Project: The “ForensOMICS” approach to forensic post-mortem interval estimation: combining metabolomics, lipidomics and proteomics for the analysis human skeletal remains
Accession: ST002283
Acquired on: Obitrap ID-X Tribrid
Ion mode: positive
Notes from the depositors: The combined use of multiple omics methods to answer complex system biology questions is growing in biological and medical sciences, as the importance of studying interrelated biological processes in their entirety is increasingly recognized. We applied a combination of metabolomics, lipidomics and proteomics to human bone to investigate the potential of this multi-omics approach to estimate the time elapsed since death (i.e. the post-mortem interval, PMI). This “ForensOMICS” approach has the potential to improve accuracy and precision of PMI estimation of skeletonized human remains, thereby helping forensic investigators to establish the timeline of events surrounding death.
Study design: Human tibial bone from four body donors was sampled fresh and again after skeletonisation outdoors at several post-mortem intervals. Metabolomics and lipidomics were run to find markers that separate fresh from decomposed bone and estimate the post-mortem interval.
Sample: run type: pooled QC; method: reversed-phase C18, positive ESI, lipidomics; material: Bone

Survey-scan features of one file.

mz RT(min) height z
801.622 9.10 7.0e5 -
510.035 9.10 6.6e5 -
567.363 9.10 6.4e5 -
879.667 9.10 5.9e5 -
981.778 9.10 5.7e5 -
442.339 9.10 5.6e5 -
663.576 9.10 5.5e5 -
968.757 9.10 5.5e5 -
885.718 9.12 6.9e5 -
838.710 9.13 1.5e6 -
927.800 9.13 1.3e6 -
662.574 9.13 1.3e6 -
750.626 9.13 1.1e6 1
937.793 9.13 7.4e5 -
859.105 9.13 7.4e5 -
712.609 9.13 7.2e5 -
936.788 9.13 5.9e5 -
685.501 9.13 5.2e5 -
672.491 9.13 5.2e5 -
549.509 9.13 1.2e6 -
775.607 9.13 6.1e5 -
982.791 9.15 1.1e6 1
877.666 9.15 8.5e5 -
728.641 9.15 8.5e5 -
1038.780 9.15 7.3e5 -
946.656 9.15 7.1e5 -
557.446 9.15 6.1e5 -
852.691 9.15 5.7e5 -
817.679 9.15 5.1e5 -
739.630 9.16 1.9e6 -
601.473 9.16 7.1e5 -
931.638 9.16 6.4e5 -
759.613 9.17 1.5e6 -
827.703 9.17 1.4e6 1
854.708 9.17 8.9e5 -
843.710 9.17 7.6e5 -
990.181 9.18 6.4e5 -
924.700 9.19 5.9e5 -
666.605 9.20 2.0e6 1
842.705 9.20 1.5e6 -
785.627 9.20 1.0e6 1
621.547 9.20 9.1e5 -
698.257 9.20 8.6e5 1
869.728 9.21 1.6e6 -
698.610 9.21 1.5e6 1
871.739 9.21 1.1e6 1
726.633 9.21 9.2e5 -
864.730 9.21 7.7e5 -
819.513 9.21 6.6e5 -
493.986 9.21 6.0e5 -
880.720 9.21 5.8e5 -
536.405 9.21 5.1e5 -
926.746 9.24 1.7e6 -
820.667 9.24 9.7e5 -
599.382 9.24 6.8e5 -
996.792 9.24 5.9e5 -
804.673 9.25 2.3e6 1
776.642 9.25 1.7e6 1
967.722 9.25 1.3e6 -
912.744 9.25 1.3e6 -
862.714 9.25 1.2e6 -
870.731 9.25 8.4e5 -
957.794 9.25 8.2e5 -
933.715 9.25 7.2e5 -
594.948 9.25 7.0e5 -
873.680 9.25 6.8e5 -
999.805 9.25 6.8e5 -
709.517 9.25 6.4e5 -
680.808 9.25 5.9e5 -
916.725 9.26 8.2e5 -
798.001 9.26 6.4e5 -
779.051 9.26 5.5e5 -
519.713 9.26 5.2e5 -
645.499 9.26 5.0e5 -
664.589 9.27 8.9e5 1
508.662 9.27 6.7e5 -
882.738 9.27 5.9e5 -
834.683 9.28 1.4e6 -
860.732 9.28 5.8e5 -
523.337 9.28 5.3e5 -
552.688 9.28 5.2e5 -
802.657 9.29 1.3e6 -
863.718 9.30 5.2e5 -
900.730 9.31 1.9e6 1
830.689 9.31 1.8e6 1
858.719 9.31 1.6e6 -
969.738 9.31 1.4e6 -
943.723 9.31 1.3e6 -
578.587 9.31 1.2e6 -
957.769 9.31 9.2e5 -
835.686 9.31 8.9e5 -
899.696 9.31 8.0e5 -
828.704 9.31 8.0e5 -
567.363 9.31 5.8e5 -
576.573 9.32 2.1e6 1
992.812 9.32 1.8e6 -
754.620 9.32 9.7e5 -
656.621 9.32 8.3e5 -
856.707 9.32 6.1e5 -
906.695 9.32 5.3e5 -
888.734 9.32 4.9e5 -
616.565 9.33 8.2e5 -
823.677 9.33 6.8e5 -
668.597 9.34 1.6e6 1
890.746 9.34 6.4e5 -
628.604 9.34 2.3e6 1
887.737 9.34 5.3e5 -
504.369 9.34 5.2e5 -
523.337 9.35 9.3e5 -
1115.358 9.35 5.8e5 -
596.379 9.36 5.8e5 -
757.597 9.37 7.4e5 1
602.589 9.38 1.2e6 1
866.601 9.38 5.2e5 -
642.581 9.39 8.6e5 -
847.723 9.41 1.1e6 -
829.654 9.41 8.3e5 -
583.746 9.41 5.4e5 -
611.390 9.41 5.1e5 -
548.395 9.42 2.3e6 -
980.813 9.42 2.1e6 -
769.673 9.42 2.0e6 1
853.732 9.42 1.8e6 -
929.759 9.42 1.3e6 -
986.771 9.42 1.3e6 -
607.765 9.42 1.2e6 -
954.790 9.42 1.2e6 -
651.123 9.42 1.2e6 -
982.825 9.42 1.1e6 1
534.389 9.42 1.1e6 -
745.594 9.42 1.0e6 1
610.578 9.42 9.3e5 -
613.097 9.42 8.3e5 -
783.612 9.42 7.5e5 1
884.738 9.42 7.3e5 1
1016.812 9.42 6.3e5 -
798.001 9.42 5.9e5 -
849.700 9.42 5.7e5 -
866.706 9.42 5.7e5 -
801.064 9.42 5.6e5 -
859.106 9.42 5.6e5 -
1002.832 9.42 5.4e5 -
959.753 9.42 5.3e5 -
656.455 9.42 5.0e5 -
525.045 9.42 4.9e5 -
565.520 9.43 1.1e6 -
782.651 9.43 6.6e5 -
700.647 9.46 2.3e6 1
493.652 9.46 7.3e5 -
722.629 9.46 5.6e5 -
846.720 9.47 2.1e6 -
856.673 9.47 9.2e5 -
837.737 9.47 7.8e5 -
957.794 9.47 6.6e5 -
955.801 9.47 5.7e5 -
645.498 9.47 5.3e5 -
813.661 9.50 4.9e5 -
855.669 9.50 1.8e6 -
819.691 9.50 1.6e6 -
860.272 9.50 1.0e6 1
823.717 9.50 7.8e5 -
888.614 9.50 7.6e5 -
506.394 9.50 6.2e5 -
508.661 9.50 5.9e5 -
504.369 9.50 5.6e5 -
621.896 9.50 5.4e5 -
970.774 9.51 1.6e6 -
854.743 9.51 1.6e6 1
1008.843 9.51 1.5e6 -
981.817 9.51 1.3e6 -
985.769 9.51 7.6e5 -
811.686 9.51 6.2e5 -
1016.814 9.51 5.8e5 -
526.396 9.51 5.3e5 -
869.725 9.51 4.8e5 -
848.734 9.52 7.7e5 -
866.602 9.52 5.0e5 -
583.746 9.53 8.6e5 -
564.360 9.53 5.4e5 -
989.786 9.53 5.0e5 -
974.752 9.54 2.3e6 1
1009.848 9.54 9.8e5 -
645.498 9.54 5.9e5 -
797.699 9.54 5.8e5 -
990.181 9.54 5.5e5 -
523.337 9.54 5.3e5 -
838.713 9.54 5.3e5 -
835.723 9.55 2.4e6 -
1006.829 9.55 1.6e6 1
598.088 9.55 1.0e6 -
943.759 9.55 9.4e5 -
971.775 9.55 9.3e5 -
648.631 9.55 9.2e5 -
1034.860 9.55 8.1e5 1
999.806 9.55 7.1e5 -
493.391 9.55 6.7e5 -
567.363 9.55 6.5e5 -
666.642 9.55 6.2e5 -
554.395 9.55 5.8e5 -
602.946 9.55 5.7e5 -
